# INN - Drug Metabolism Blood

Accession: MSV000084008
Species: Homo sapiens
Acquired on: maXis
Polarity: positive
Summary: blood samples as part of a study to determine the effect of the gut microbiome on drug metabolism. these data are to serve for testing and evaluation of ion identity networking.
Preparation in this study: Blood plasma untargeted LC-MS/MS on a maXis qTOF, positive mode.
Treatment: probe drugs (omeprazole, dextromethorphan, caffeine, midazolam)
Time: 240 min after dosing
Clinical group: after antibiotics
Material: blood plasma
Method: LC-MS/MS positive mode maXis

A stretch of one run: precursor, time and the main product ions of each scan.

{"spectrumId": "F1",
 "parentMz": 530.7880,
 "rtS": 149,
 "mz_array": [157.1070, 157.1314, 185.1253, 321.0251, 324.2047, 497.2021, 507.7628, 514.2490, 522.7520, 530.7812],
 "intensity_array": [12, 25, 17, 12, 13, 11, 10, 11, 40, 100]}

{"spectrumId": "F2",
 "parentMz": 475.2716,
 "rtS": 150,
 "mz_array": [86.0974, 157.1335, 158.1376, 183.1480, 185.1276, 211.1454, 357.7219, 358.2272, 413.8994, 414.2321],
 "intensity_array": [24, 15, 6, 11, 18, 5, 47, 13, 100, 56]}

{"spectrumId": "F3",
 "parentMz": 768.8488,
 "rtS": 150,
 "mz_array": [187.0697, 256.0929, 445.2570, 574.2927, 632.2078, 645.3326, 676.3219, 758.4151, 760.3464, 768.8510],
 "intensity_array": [12, 10, 17, 23, 11, 38, 11, 24, 11, 100]}

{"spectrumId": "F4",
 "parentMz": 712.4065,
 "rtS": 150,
 "mz_array": [173.1285, 363.9855, 391.2164, 420.2253, 502.5870, 519.8094, 605.8708, 620.3403, 650.3346, 712.4078],
 "intensity_array": [9, 9, 8, 8, 8, 9, 8, 10, 10, 100]}

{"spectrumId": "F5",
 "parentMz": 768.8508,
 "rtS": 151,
 "mz_array": [175.1198, 187.0700, 313.1179, 574.2952, 645.3321, 646.3362, 675.8096, 758.4165, 759.8572, 768.8505],
 "intensity_array": [5, 8, 5, 7, 13, 7, 4, 8, 6, 100]}

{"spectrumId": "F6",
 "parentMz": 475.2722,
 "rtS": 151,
 "mz_array": [86.0975, 157.1364, 183.1502, 185.1285, 357.7194, 358.2281, 413.8995, 414.2331, 415.2317, 459.2699],
 "intensity_array": [18, 28, 25, 33, 60, 17, 100, 76, 18, 14]}

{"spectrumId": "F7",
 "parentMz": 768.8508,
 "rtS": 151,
 "mz_array": [313.1095, 331.2157, 432.1671, 445.2466, 574.2952, 645.3344, 647.3361, 759.8407, 760.3387, 768.8504],
 "intensity_array": [7, 6, 6, 7, 8, 23, 8, 6, 7, 100]}

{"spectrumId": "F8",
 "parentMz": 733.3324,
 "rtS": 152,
 "mz_array": [136.0758, 182.0822, 239.0967, 240.1084, 371.1220, 440.1707, 574.2944, 645.3303, 708.3456, 733.3316],
 "intensity_array": [23, 25, 21, 25, 16, 19, 18, 59, 15, 100]}

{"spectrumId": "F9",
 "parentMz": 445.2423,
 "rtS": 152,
 "mz_array": [155.0838, 197.1264, 201.1208, 229.1206, 230.0958, 240.1405, 269.1232, 314.1898, 328.7154, 408.9882],
 "intensity_array": [13, 10, 100, 90, 9, 10, 18, 10, 10, 13]}

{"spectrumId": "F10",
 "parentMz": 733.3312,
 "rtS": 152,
 "mz_array": [182.0789, 185.0522, 239.1034, 259.1042, 440.1754, 574.3045, 645.3376, 697.8596, 708.2579, 733.3267],
 "intensity_array": [42, 17, 54, 19, 21, 19, 40, 18, 18, 100]}

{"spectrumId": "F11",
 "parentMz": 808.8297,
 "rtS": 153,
 "mz_array": [285.1208, 354.0748, 434.1816, 646.3358, 667.3114, 758.4040, 759.8565, 760.3422, 794.9182, 808.8412],
 "intensity_array": [29, 26, 18, 41, 28, 28, 27, 36, 18, 100]}

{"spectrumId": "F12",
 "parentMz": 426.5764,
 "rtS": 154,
 "mz_array": [110.0700, 120.0803, 129.1020, 206.9926, 286.1407, 300.1763, 358.8710, 373.2333, 393.8902, 414.1872],
 "intensity_array": [86, 100, 44, 41, 83, 42, 38, 41, 37, 65]}

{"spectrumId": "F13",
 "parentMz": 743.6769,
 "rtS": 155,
 "mz_array": [214.1206, 240.1344, 384.1795, 497.1989, 578.3010, 680.3528, 680.8540, 731.9857, 737.6693, 743.6749],
 "intensity_array": [7, 5, 5, 6, 4, 8, 12, 6, 7, 100]}

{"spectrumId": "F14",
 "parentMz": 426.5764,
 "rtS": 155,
 "mz_array": [120.0808, 226.1553, 257.1386, 258.1434, 267.1488, 293.2057, 295.1508, 345.0772, 393.8158, 414.1933],
 "intensity_array": [100, 55, 66, 46, 66, 41, 52, 52, 37, 82]}

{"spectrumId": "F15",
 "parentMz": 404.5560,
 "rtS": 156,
 "mz_array": [86.0971, 159.0922, 166.0582, 173.1285, 175.1198, 245.1619, 251.1485, 271.1807, 288.2042, 401.2870],
 "intensity_array": [76, 42, 26, 50, 52, 34, 89, 36, 100, 81]}

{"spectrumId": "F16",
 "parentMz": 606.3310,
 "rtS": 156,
 "mz_array": [158.1010, 158.9671, 166.0652, 226.1196, 234.1271, 251.1458, 252.1727, 296.1517, 549.7864, 606.3314],
 "intensity_array": [7, 7, 30, 6, 7, 30, 7, 12, 18, 100]}

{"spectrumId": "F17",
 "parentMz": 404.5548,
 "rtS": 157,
 "mz_array": [86.0972, 166.0618, 173.1267, 175.1179, 251.1542, 288.2034, 324.1452, 327.1612, 398.8911, 401.2848],
 "intensity_array": [82, 35, 47, 45, 51, 100, 31, 28, 36, 54]}

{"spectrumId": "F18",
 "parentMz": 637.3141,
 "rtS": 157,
 "mz_array": [86.0970, 157.1345, 185.1268, 500.2650, 605.7927, 632.5666, 632.8068, 633.0542, 634.7520, 634.9015],
 "intensity_array": [38, 100, 62, 39, 34, 36, 31, 60, 41, 40]}

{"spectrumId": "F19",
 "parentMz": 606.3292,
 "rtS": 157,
 "mz_array": [166.0606, 223.1578, 251.1514, 301.1310, 329.1995, 437.2344, 458.6811, 549.7877, 550.2786, 606.3306],
 "intensity_array": [18, 24, 18, 11, 13, 11, 11, 28, 12, 100]}

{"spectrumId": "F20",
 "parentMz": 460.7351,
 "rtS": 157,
 "mz_array": [120.0814, 209.1351, 263.1403, 264.1466, 320.6545, 350.1698, 390.2234, 424.2303, 452.2316, 460.7337],
 "intensity_array": [28, 19, 100, 26, 28, 31, 12, 14, 15, 40]}

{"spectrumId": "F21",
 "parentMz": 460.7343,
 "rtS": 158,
 "mz_array": [120.0801, 263.1373, 264.1338, 369.1873, 370.1918, 378.1920, 379.1142, 384.6952, 396.3232, 460.7344],
 "intensity_array": [10, 100, 12, 14, 11, 14, 10, 14, 10, 14]}

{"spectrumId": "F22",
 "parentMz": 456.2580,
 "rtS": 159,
 "mz_array": [86.0944, 117.0666, 141.1029, 145.0614, 169.0982, 175.1173, 185.1295, 239.0879, 408.2387, 408.9033],
 "intensity_array": [20, 30, 43, 22, 34, 16, 28, 31, 100, 62]}

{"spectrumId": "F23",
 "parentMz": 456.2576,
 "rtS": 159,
 "mz_array": [112.0886, 141.1011, 145.0582, 185.1283, 209.1390, 239.0864, 313.1444, 327.2033, 408.2393, 408.9093],
 "intensity_array": [18, 45, 28, 39, 23, 53, 18, 22, 100, 38]}

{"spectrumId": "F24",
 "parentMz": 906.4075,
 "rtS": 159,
 "mz_array": [226.1189, 260.1030, 375.1668, 401.2158, 456.2525, 504.2513, 506.2142, 507.2150, 532.2418, 906.4036],
 "intensity_array": [38, 12, 100, 13, 13, 12, 20, 11, 27, 92]}

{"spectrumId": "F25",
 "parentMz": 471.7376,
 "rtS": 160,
 "mz_array": [86.0977, 110.0718, 132.1021, 135.0030, 169.0766, 245.1872, 324.1462, 349.6528, 397.1936, 406.1857],
 "intensity_array": [100, 12, 76, 6, 9, 15, 16, 7, 17, 6]}

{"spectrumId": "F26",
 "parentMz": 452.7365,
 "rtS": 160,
 "mz_array": [120.0786, 157.0931, 157.1353, 239.0892, 263.1369, 322.9255, 351.1717, 370.1990, 375.1686, 443.7327],
 "intensity_array": [9, 9, 9, 12, 100, 7, 9, 9, 10, 17]}

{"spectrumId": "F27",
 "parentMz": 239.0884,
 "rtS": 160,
 "mz_array": [89.0630, 91.0520, 158.9622, 179.0669, 193.0871, 222.0834, 239.0883],
 "intensity_array": [11, 6, 10, 8, 5, 10, 100]}

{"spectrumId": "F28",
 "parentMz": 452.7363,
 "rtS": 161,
 "mz_array": [254.1620, 263.1393, 264.1417, 350.1731, 361.7181, 370.6892, 408.2386, 435.3326, 443.7426, 452.7345],
 "intensity_array": [6, 100, 11, 13, 7, 6, 17, 11, 9, 11]}

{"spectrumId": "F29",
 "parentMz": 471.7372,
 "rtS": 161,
 "mz_array": [86.0982, 132.1020, 199.1797, 216.9236, 297.1652, 306.1165, 324.1428, 386.6746, 453.1855, 457.2033],
 "intensity_array": [100, 59, 19, 17, 26, 24, 49, 20, 16, 18]}

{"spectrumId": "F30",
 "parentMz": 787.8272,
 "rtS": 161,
 "mz_array": [216.0953, 279.0584, 385.0849, 578.2289, 581.0710, 634.0167, 657.3598, 668.9926, 779.3156, 787.8300],
 "intensity_array": [12, 14, 11, 14, 15, 12, 11, 14, 14, 100]}

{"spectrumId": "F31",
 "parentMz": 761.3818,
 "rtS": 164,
 "mz_array": [173.0598, 229.1163, 434.1992, 434.2438, 435.2072, 574.9565, 659.0707, 739.9816, 751.3480, 761.3777],
 "intensity_array": [12, 20, 100, 15, 28, 13, 13, 13, 11, 20]}

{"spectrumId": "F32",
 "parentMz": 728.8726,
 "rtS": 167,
 "mz_array": [175.1287, 288.1189, 333.1102, 337.1993, 339.1190, 573.9186, 593.1659, 605.2970, 714.3689, 728.8651],
 "intensity_array": [22, 19, 17, 21, 25, 19, 19, 31, 21, 100]}

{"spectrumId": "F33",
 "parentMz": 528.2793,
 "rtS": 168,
 "mz_array": [86.0970, 132.1002, 173.1245, 234.1231, 245.1868, 251.1485, 397.1877, 407.7995, 453.2025, 453.7231],
 "intensity_array": [100, 82, 15, 18, 26, 29, 15, 11, 13, 15]}

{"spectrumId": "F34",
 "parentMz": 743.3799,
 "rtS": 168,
 "mz_array": [115.0856, 150.0580, 216.0959, 226.1220, 227.1265, 358.1442, 375.1680, 585.3260, 684.4077, 743.3829],
 "intensity_array": [22, 32, 28, 32, 25, 35, 100, 26, 58, 36]}

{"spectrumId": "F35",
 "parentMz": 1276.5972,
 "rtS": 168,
 "mz_array": [135.0025, 215.1400, 344.1866, 472.1887, 1047.9585, 1118.8464, 1169.4880, 1255.1364, 1268.0764, 1276.5878],
 "intensity_array": [14, 8, 10, 9, 18, 9, 7, 8, 8, 100]}

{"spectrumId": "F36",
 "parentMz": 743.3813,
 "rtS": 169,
 "mz_array": [150.0556, 216.0933, 226.1159, 278.1156, 358.1410, 375.1710, 376.1703, 684.4030, 693.7081, 743.3749],
 "intensity_array": [32, 31, 21, 26, 25, 100, 24, 31, 35, 49]}

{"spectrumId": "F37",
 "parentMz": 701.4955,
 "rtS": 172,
 "mz_array": [80.9458, 82.9441, 87.1008, 357.1731, 488.1731, 594.8939, 618.9606, 644.0114, 645.0518, 701.4981],
 "intensity_array": [10, 9, 10, 8, 9, 12, 8, 100, 10, 35]}

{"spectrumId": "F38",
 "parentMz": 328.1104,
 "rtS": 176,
 "mz_array": [190.9431, 216.9650, 246.0195, 255.1145, 269.1251, 275.2015, 282.0703, 295.1345, 314.0817, 328.1096],
 "intensity_array": [8, 8, 9, 10, 8, 8, 8, 16, 9, 100]}

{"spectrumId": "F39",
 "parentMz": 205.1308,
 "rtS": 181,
 "mz_array": [163.0047, 178.1240, 179.1316, 205.1345],
 "intensity_array": [6, 58, 13, 100]}

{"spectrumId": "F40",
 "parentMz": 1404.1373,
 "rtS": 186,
 "mz_array": [138.0537, 168.0654, 186.0759, 204.0869, 274.0873, 292.1066, 366.1396, 1349.3813, 1372.2817, 1400.2683],
 "intensity_array": [49, 62, 46, 100, 96, 38, 70, 33, 24, 26]}

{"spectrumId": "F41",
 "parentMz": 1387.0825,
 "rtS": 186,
 "mz_array": [138.0542, 204.0861, 215.0532, 274.0925, 292.0995, 366.1371, 1372.2172, 1375.9111, 1383.3698, 1384.7230],
 "intensity_array": [31, 34, 26, 100, 39, 56, 35, 25, 31, 26]}

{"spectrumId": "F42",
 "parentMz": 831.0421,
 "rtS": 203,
 "mz_array": [120.0786, 187.1416, 213.0874, 215.1395, 247.1508, 277.1139, 328.2308, 343.2083, 358.2101, 831.0450],
 "intensity_array": [16, 30, 13, 49, 14, 14, 19, 100, 18, 24]}

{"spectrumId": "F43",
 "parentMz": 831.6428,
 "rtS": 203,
 "mz_array": [187.1417, 215.1406, 217.1286, 245.1296, 272.1691, 328.2256, 343.2103, 344.2073, 687.3934, 831.6357],
 "intensity_array": [21, 34, 18, 22, 39, 34, 100, 33, 17, 54]}

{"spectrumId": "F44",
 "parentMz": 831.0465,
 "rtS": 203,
 "mz_array": [187.1410, 215.1412, 217.1301, 325.1964, 328.2249, 343.2062, 358.2153, 506.2792, 574.3581, 679.3771],
 "intensity_array": [27, 46, 20, 14, 36, 100, 24, 14, 14, 14]}

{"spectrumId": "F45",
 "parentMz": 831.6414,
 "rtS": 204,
 "mz_array": [187.1446, 215.1366, 272.1695, 277.1145, 328.2256, 343.2098, 344.2167, 427.2997, 591.3150, 831.6516],
 "intensity_array": [22, 22, 19, 19, 11, 100, 21, 13, 13, 11]}

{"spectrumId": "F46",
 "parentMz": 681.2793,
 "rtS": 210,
 "mz_array": [146.0988, 284.1153, 299.1372, 330.2018, 411.1456, 429.1668, 430.1656, 475.0191, 513.8766, 538.7554],
 "intensity_array": [17, 16, 38, 14, 16, 100, 26, 15, 13, 16]}

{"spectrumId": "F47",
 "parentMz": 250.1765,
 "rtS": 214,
 "mz_array": [82.9433, 182.0995, 233.1553, 247.9974, 250.1791],
 "intensity_array": [7, 10, 5, 15, 100]}

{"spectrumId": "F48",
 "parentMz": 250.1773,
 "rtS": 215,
 "mz_array": [226.9251, 226.9649, 232.0825, 233.0753, 233.1190, 250.1751],
 "intensity_array": [6, 6, 4, 4, 6, 100]}

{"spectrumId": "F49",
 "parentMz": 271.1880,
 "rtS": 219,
 "mz_array": [106.0028, 187.0677, 201.0549, 210.9490, 231.0966, 247.0227, 248.8948, 253.7322, 255.1624, 271.1863],
 "intensity_array": [6, 10, 3, 4, 9, 4, 6, 5, 6, 100]}

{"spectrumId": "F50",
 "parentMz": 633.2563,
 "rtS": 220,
 "mz_array": [145.9936, 255.1119, 283.1029, 285.1152, 299.1401, 300.1400, 515.2202, 533.0156, 616.2460, 633.2573],
 "intensity_array": [8, 13, 12, 8, 31, 21, 9, 10, 11, 100]}

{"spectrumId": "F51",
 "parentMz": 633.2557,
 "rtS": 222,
 "mz_array": [291.1092, 299.1392, 300.1398, 315.1380, 355.2055, 427.1472, 442.3005, 509.0142, 586.0632, 633.2555],
 "intensity_array": [8, 30, 10, 12, 8, 12, 7, 9, 6, 100]}

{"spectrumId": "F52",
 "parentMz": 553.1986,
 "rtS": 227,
 "mz_array": [221.0029, 251.1071, 304.1467, 331.1600, 377.1728, 378.1691, 459.1947, 493.5559, 551.3392, 553.2027],
 "intensity_array": [11, 10, 12, 19, 66, 14, 11, 12, 14, 100]}

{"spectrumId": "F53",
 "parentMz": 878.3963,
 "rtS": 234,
 "mz_array": [175.0336, 308.1257, 309.1287, 314.8095, 326.1344, 377.1970, 593.2685, 594.2644, 595.2872, 753.8156],
 "intensity_array": [3, 100, 29, 3, 16, 3, 18, 16, 2, 3]}

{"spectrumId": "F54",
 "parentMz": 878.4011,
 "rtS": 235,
 "mz_array": [89.0174, 308.1257, 309.1289, 326.1343, 327.1425, 593.2614, 594.2604, 595.2756, 638.3540, 837.9595],
 "intensity_array": [3, 100, 25, 18, 5, 16, 9, 4, 3, 3]}

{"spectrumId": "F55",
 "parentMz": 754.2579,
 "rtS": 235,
 "mz_array": [227.1197, 286.1268, 299.1406, 300.1441, 450.1133, 584.2643, 585.2682, 586.2693, 734.8596, 736.2538],
 "intensity_array": [14, 29, 100, 24, 46, 80, 36, 15, 14, 11]}

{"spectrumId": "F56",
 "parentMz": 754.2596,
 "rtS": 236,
 "mz_array": [287.1335, 299.1374, 317.0899, 450.1113, 468.1281, 584.2628, 585.2620, 586.2726, 648.7294, 737.2695],
 "intensity_array": [11, 100, 15, 22, 19, 87, 35, 15, 10, 12]}

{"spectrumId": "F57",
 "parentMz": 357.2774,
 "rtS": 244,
 "mz_array": [147.1187, 149.1299, 219.1814, 221.1502, 243.0808, 247.1647, 311.0419, 315.1746, 338.2540, 357.2801],
 "intensity_array": [14, 10, 10, 14, 9, 11, 10, 14, 11, 100]}

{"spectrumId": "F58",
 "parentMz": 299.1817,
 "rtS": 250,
 "mz_array": [97.0655, 186.9245, 210.1242, 211.1212, 233.1846, 238.9524, 254.1726, 261.2176, 282.2812, 299.1819],
 "intensity_array": [4, 5, 4, 5, 4, 3, 5, 7, 3, 100]}

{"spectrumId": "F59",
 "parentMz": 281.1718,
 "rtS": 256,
 "mz_array": [123.0782, 125.1315, 136.9255, 220.1771, 223.1348, 224.1387, 225.9719, 238.9406, 265.1417, 281.1711],
 "intensity_array": [10, 10, 8, 10, 50, 10, 11, 9, 18, 100]}

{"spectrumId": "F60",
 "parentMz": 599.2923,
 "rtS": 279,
 "mz_array": [225.1018, 285.7024, 299.1354, 313.1538, 314.1590, 314.1977, 319.2237, 395.2522, 498.7138, 538.3063],
 "intensity_array": [10, 11, 18, 100, 25, 10, 11, 11, 10, 10]}
